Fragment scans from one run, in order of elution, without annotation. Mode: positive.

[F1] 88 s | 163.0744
105.0372 26
163.0769 100

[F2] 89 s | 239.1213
105.0345 62
123.1182 29
163.0424 20
163.0672 100
164.0776 46
233.0672 12

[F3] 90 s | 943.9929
271.0339 6
337.1085 8
411.9402 6
420.9337 2
459.4865 3
489.0297 6
633.2502 7
663.5710 3
666.0971 4
677.9419 5
701.0305 4
745.1056 4
766.3357 7
943.9904 100

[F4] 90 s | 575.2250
233.0670 6
233.0879 14
261.1098 30
262.1110 7
337.0999 60
338.0676 4
338.1013 8
339.2305 4
365.0480 5
365.1384 100
366.1108 7
366.1388 18
367.1308 4
571.1584 3

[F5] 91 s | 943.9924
292.2885 5
379.9032 5
424.4322 11
537.1373 3
545.9445 8
545.9726 7
569.1456 4
575.8882 5
603.9746 6
663.3535 5
663.3768 6
677.9685 6
857.0927 6
943.9822 100

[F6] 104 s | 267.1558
105.0221 57
164.1091 79
173.1381 68
205.0093 46
207.0440 55
221.1329 45
221.9773 38
249.1386 100

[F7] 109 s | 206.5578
91.0541 76
105.0305 84
162.0110 63
188.9405 76
195.0367 56
195.9391 53
196.9598 51
197.0088 97
201.0429 71
202.9677 100

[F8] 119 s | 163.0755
105.0327 41
106.0394 24
145.0058 7
163.0731 100

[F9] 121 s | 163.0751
105.0332 20
163.0741 100

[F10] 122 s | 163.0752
105.0003 7
105.0337 64
163.0781 100

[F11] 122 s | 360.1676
105.0290 15
163.0731 100
164.0620 26
164.1237 8
233.0718 12
265.0562 10
304.0812 8
339.2106 12

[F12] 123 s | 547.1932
233.0763 21
337.1051 100
338.1068 22
339.1122 5

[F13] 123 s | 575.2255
174.8614 4
233.0380 4
233.0739 5
243.1076 5
261.1063 27
262.1102 6
337.0078 4
337.1010 57
338.1051 22
365.0425 4
365.1338 100
366.1158 15
366.1398 21
367.1440 6

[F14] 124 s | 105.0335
77.9603 18
105.0339 100

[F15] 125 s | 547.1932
233.0763 13
337.1033 100
338.0372 4
338.1111 23

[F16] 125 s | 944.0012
207.1039 5
233.0780 6
367.1389 6
381.0215 5
433.9494 6
480.4749 8
565.9525 8
604.2473 6
657.9286 6
664.3731 7
699.2183 6
772.0249 7
941.0057 9
944.0037 100

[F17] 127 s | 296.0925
96.0384 16
209.1051 11
235.0847 15
236.0689 16
237.0779 12
239.0068 10
249.0307 14
257.2069 13
267.0540 10
268.0282 9
268.0499 14
272.1078 13
277.2028 12
296.0896 100

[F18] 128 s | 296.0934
106.0179 45
109.0616 66
149.0585 61
168.0778 73
209.1404 67
221.2314 47
236.0695 47
237.2175 43
243.1777 48
257.2425 100
263.0903 48
272.0939 46
277.2077 46
285.0646 61

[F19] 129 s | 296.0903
105.0311 11
208.0417 12
215.0142 25
231.1264 10
232.8729 9
236.0793 22
239.2249 15
241.1452 10
247.0900 11
276.0933 10
277.2096 15
278.2049 10
285.0554 14
296.0904 100

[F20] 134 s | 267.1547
83.9794 36
100.9733 21
123.1009 19
139.1164 16
155.1018 15
167.1124 30
167.1478 25
197.0857 14
215.0044 16
215.0293 22
226.1325 22
233.0744 20
265.2508 19
267.1570 100

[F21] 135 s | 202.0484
89.9877 4
177.8927 12
179.7976 6
183.9723 13
185.1078 13
185.1927 6
202.0508 100

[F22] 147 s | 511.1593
158.0093 4
177.8231 4
233.0010 4
233.0789 100
234.0453 3
234.0863 9
271.0293 13
301.0723 41
302.0701 8
303.0251 4
303.0564 8
487.1225 3
489.1399 3

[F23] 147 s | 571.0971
261.1079 3
271.0328 3
279.0975 4
292.9498 4
293.0123 29
296.1397 3
301.0721 100
302.0670 13
303.0755 3
337.1201 5
365.1318 10

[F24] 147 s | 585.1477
156.0074 18
271.0310 100
272.0329 16
273.0211 9

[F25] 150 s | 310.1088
180.0092 39
182.0749 34
183.0685 33
205.1075 34
210.0491 48
210.0934 27
210.9658 46
211.1295 33
238.0543 75
238.0790 76
239.0924 57
251.1515 39
282.0867 100
283.0282 100

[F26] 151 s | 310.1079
109.0813 6
183.0581 6
193.0240 8
208.0905 5
210.0605 16
211.0415 6
215.0171 5
238.0877 25
255.1808 5
282.0600 17
283.0666 10
291.1842 6
304.1828 6
310.1061 100

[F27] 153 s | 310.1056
182.0348 10
182.0530 9
210.0484 10
213.0961 12
215.0202 14
238.0730 19
238.0989 12
239.0878 13
263.1244 9
265.1479 10
282.0741 19
283.0788 22
291.1852 13
310.1055 100

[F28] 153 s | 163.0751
105.0340 22
163.0771 100

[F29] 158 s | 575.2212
233.0766 4
233.0889 5
261.0435 7
261.1081 25
337.1010 60
338.1042 14
359.0562 3
365.1331 100
366.1030 8
366.1371 19
367.0494 3
549.2834 3

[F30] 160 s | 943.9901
246.9193 8
336.1990 6
365.1339 10
366.9594 7
371.0919 8
448.1336 7
471.0359 8
476.0751 6
515.2796 19
515.9777 8
801.5093 8
902.0073 7
906.1464 7
943.9906 100

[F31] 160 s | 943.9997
365.1424 93
370.9756 90
397.0530 60
422.9748 38
462.8930 76
605.8800 59
657.9100 81
723.3323 48
725.9309 57
769.9212 53
787.3273 50
916.8173 100
938.6541 90

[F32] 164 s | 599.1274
156.0115 23
285.0197 100
286.0181 18
287.0202 30
288.0182 4
337.1100 6

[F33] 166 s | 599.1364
130.0242 6
155.9577 6
197.0133 5
233.0696 5
247.9058 5
285.0182 100
286.0213 17
286.9843 7
287.0193 49
365.1393 13
407.0557 14
408.0554 4
410.0593 6
485.0342 5

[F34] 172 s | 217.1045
105.0079 26
105.0352 100
132.9683 22
147.9957 19
160.9873 22
178.9948 15
195.0384 8
197.0129 35
215.0248 44
217.1010 57

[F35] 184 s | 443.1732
177.0285 15
179.0692 7
200.9613 10
233.0189 7
233.0466 36
233.0789 100
234.0421 10
234.0807 19
343.1441 7
345.0590 7
371.0598 8
389.1419 7
423.1780 7
441.2692 7

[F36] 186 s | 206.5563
105.0348 100
106.0303 31
144.0000 9
160.9904 31
178.9976 17
197.0088 44

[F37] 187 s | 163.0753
93.0676 10
105.0198 16
105.0371 55
106.0382 19
140.9799 17
163.0723 100

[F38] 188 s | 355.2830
105.0304 15
163.0699 15
251.0216 12
258.2190 8
295.0559 14
324.8641 11
333.1193 12
353.1076 13
353.1696 12
355.2800 100

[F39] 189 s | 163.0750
87.9118 9
105.0036 4
105.0301 23
121.1004 9
145.0990 10
163.0729 100

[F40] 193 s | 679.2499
337.1043 61
338.1049 9
365.1347 100
366.1378 25

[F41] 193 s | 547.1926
233.0783 15
337.1030 100
338.1064 20
339.1071 6

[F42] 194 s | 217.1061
104.9934 18
105.0146 18
105.0355 100
124.0968 14
179.0059 19
194.9766 16
197.0155 35
215.0154 48

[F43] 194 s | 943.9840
321.2141 5
337.1007 5
337.1250 5
405.0172 7
424.9511 5
438.9171 6
497.1012 5
546.1398 5
611.1190 6
613.0788 6
633.2605 12
647.2195 6
902.9948 7
943.9792 100

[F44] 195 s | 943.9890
234.0297 5
337.0993 6
501.1065 6
525.9587 6
545.9684 7
635.1294 5
646.0673 5
663.2916 7
711.3345 5
816.0156 5
891.5584 7
924.1571 5
935.3174 6
943.9842 100

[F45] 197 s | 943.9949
337.0169 5
337.0555 5
429.0995 5
485.1089 5
488.9095 5
539.0599 7
553.0201 7
627.2157 5
663.3457 5
735.0757 5
789.9756 5
791.0195 7
927.1918 5
943.9844 100

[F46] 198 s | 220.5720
105.0357 100
141.0907 23
150.9872 19
169.9624 16
179.0125 13
209.0658 20
215.0298 19
219.0237 18

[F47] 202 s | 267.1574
191.0314 54
219.0612 82
249.1431 100
251.1849 77

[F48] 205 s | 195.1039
89.0571 100
120.0568 64
168.1050 73

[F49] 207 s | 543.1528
226.1037 4
233.0730 45
258.9698 5
321.9442 5
333.0627 100
334.0674 13
335.0670 5
337.0977 31
342.9074 5
351.0755 4
355.0447 6
374.0974 5
498.4913 9
543.1448 7

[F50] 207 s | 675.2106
333.0636 25
334.0598 5
337.1061 34
365.1344 100
366.1404 17

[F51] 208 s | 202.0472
87.0110 20
161.1089 18
176.9759 19
179.0009 11
183.0873 17
191.1080 14
200.0670 21
202.0497 100

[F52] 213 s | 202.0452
111.1204 100
177.9568 85
178.9842 71
197.0071 46

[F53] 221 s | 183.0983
111.0668 28
123.0779 23
141.0939 32
141.9525 5
159.9621 33
161.9704 25
176.9945 19
183.1016 100

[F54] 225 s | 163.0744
105.0299 44
163.0737 100

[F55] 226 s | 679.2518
337.1038 41
338.1070 12
365.1358 100
366.0859 3
366.1380 17
367.1434 3

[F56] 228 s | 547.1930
233.0772 14
337.1045 100
338.1104 19

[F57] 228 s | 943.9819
337.1012 12
337.1595 9
365.0897 7
377.1765 9
407.1622 8
430.1818 12
628.3013 7
632.0809 6
663.2736 12
663.3802 7
741.3515 9
801.1542 9
823.9229 8
943.9872 100

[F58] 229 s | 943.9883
163.7949 5
337.1150 7
379.0086 7
413.0968 5
442.1184 6
566.9179 10
589.1404 6
630.2741 7
663.3292 6
701.0078 6
757.3631 6
901.9791 6
909.0930 5
943.9881 100

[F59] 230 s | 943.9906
284.1046 78
289.1350 69
337.0822 48
340.9093 57
366.9695 75
411.1439 54
415.1634 82
435.1448 54
457.1543 55
475.0991 100
535.0093 76
537.0344 70
795.9948 55
922.1335 49

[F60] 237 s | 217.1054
105.0311 97
160.9910 28
178.9980 19
197.0122 58
199.0584 5
214.9953 21
215.0273 100
217.1029 45

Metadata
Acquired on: maXis
Study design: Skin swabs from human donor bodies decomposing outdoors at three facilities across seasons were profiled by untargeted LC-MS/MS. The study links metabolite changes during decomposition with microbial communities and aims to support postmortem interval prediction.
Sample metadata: run type: pooled QC; method: reverse phase C18, positive ESI, maXis II
Dataset: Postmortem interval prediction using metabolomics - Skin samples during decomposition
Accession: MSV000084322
